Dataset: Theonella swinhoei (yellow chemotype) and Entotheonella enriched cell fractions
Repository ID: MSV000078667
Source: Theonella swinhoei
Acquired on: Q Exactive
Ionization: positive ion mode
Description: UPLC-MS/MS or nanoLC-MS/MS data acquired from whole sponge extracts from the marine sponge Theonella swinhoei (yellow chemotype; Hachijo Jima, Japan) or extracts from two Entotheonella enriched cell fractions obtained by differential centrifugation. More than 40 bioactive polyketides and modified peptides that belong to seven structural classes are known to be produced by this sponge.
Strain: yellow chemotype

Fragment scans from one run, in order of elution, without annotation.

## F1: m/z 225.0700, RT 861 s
Ion m/z:
51.6946, 54.0616, 54.5890, 54.8265, 56.5897, 56.6953, 64.5321, 66.2148, 67.4040, 87.2042, 101.2110, 162.8421
Relative intensity:
684, 748, 818, 791, 835, 921, 895, 902, 884, 930, 945, 999

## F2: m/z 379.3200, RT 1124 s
Ion m/z:
165.1929, 267.3669, 379.3200
Relative intensity:
46, 41, 999
